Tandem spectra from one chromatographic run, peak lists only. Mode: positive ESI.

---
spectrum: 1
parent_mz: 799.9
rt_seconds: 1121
mz: [784.1,754.4,726.5,719.1,694.2,687.1,685.7,596.6,554.2,488.2,446.0,410.0,370.0]
intensity: [702,999,391,589,225,389,192,71,117,351,590,449,500]

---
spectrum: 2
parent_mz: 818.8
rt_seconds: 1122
mz: [818.7,787.3,783.7,775.4,774.2,765.8,755.2,749.8,673.1,645.2,632.7,603.8,560.8,489.9,488.1,387.3,374.5,365.7]
intensity: [233,52,433,999,87,676,93,370,849,255,625,603,813,692,456,175,239,393]

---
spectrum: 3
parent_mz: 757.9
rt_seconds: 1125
mz: [757.5,627.1,548.0,502.7,445.7,444.8,428.8,414.9,371.6,358.5,357.4,356.5,355.0,343.4,325.0,312.5,298.4,297.3,281.2,266.9]
intensity: [104,102,63,406,85,54,241,207,56,171,63,116,74,66,43,44,999,50,94,80]

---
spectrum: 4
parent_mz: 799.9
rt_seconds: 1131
mz: [785.8,781.5,767.4,763.4,756.2,743.1,727.4,725.6,624.0,609.2,588.8,565.4,352.4]
intensity: [164,462,205,273,999,104,187,196,221,256,378,532,787]

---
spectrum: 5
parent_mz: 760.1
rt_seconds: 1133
mz: [535.8,503.8,502.8,447.6,429.8,428.7,415.6,414.8,360.5,359.5,358.4,313.5,312.6,300.5,299.6,298.7,298.0,296.5,282.8,280.9,267.9,266.9]
intensity: [133,397,323,111,338,200,135,109,140,244,372,160,136,209,799,999,327,118,143,270,101,143]

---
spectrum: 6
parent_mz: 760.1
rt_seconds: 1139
mz: [504.9,503.7,502.8,446.3,431.0,429.8,428.8,414.8,372.6,359.6,358.5,343.6,312.7,299.6,298.6,297.0,283.7,282.7,282.0,280.9,266.6,250.8]
intensity: [108,305,303,103,137,244,215,79,83,159,237,82,209,327,999,183,63,62,155,451,81,74]

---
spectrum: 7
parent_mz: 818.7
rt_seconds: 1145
mz: [819.1,787.9,750.6,741.6,718.9,715.9,658.5,589.2,509.1,482.7,401.0,370.2,358.9]
intensity: [573,999,482,345,248,240,166,364,324,302,219,404,239]

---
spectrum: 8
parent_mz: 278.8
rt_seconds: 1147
mz: [278.4,266.9,250.8,243.0,223.1,204.7,166.8,163.1,148.9]
intensity: [211,168,198,48,238,470,999,360,214]

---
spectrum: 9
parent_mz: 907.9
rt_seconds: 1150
mz: [534.6,503.3,461.5,430.9,429.8,428.8,386.5,372.5,360.4,359.5,358.6,357.1,356.0,354.8,344.5,342.3,326.1,325.1,298.5,295.6,284.6,268.7]
intensity: [58,57,65,285,832,999,65,148,89,218,528,135,177,316,77,142,45,150,165,68,48,54]

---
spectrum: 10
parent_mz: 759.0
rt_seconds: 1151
mz: [503.6,502.7,429.9,429.0,414.6,372.5,358.4,356.4,354.8,344.6,327.2,325.1,312.6,299.7,298.6,297.8,282.6,281.0,266.8,265.8,252.7,238.7]
intensity: [69,659,53,309,163,72,249,78,149,68,47,41,215,51,999,139,75,313,135,46,41,47]

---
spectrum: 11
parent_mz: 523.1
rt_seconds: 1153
mz: [523.2,504.5,501.9,470.8,462.4,440.5,427.1,409.8,396.7,395.0,391.9,389.2,386.7,377.5,368.1,366.9,365.2,348.9,320.2,311.4,239.5,179.1]
intensity: [188,219,174,266,173,217,211,999,102,188,123,72,280,163,184,126,287,159,134,129,117,90]

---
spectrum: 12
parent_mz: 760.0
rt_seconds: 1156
mz: [504.7,503.8,502.8,429.9,428.7,415.9,372.9,360.6,359.5,358.4,355.8,345.7,344.2,313.6,312.6,300.7,299.7,298.6,297.9,283.1,280.9,266.8]
intensity: [178,583,324,320,157,127,107,112,210,212,82,139,91,206,252,108,215,999,147,127,290,160]

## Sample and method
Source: Pseudomonas aeruginosa
Acquired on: LCQ Advantage
Preparation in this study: Culture extracts fractionated into seven fractions (A-G), each run in triplicate; LC-MS/MS on an LCQ Advantage ion trap.
Strain: PA14
Treatment: untreated
Dataset: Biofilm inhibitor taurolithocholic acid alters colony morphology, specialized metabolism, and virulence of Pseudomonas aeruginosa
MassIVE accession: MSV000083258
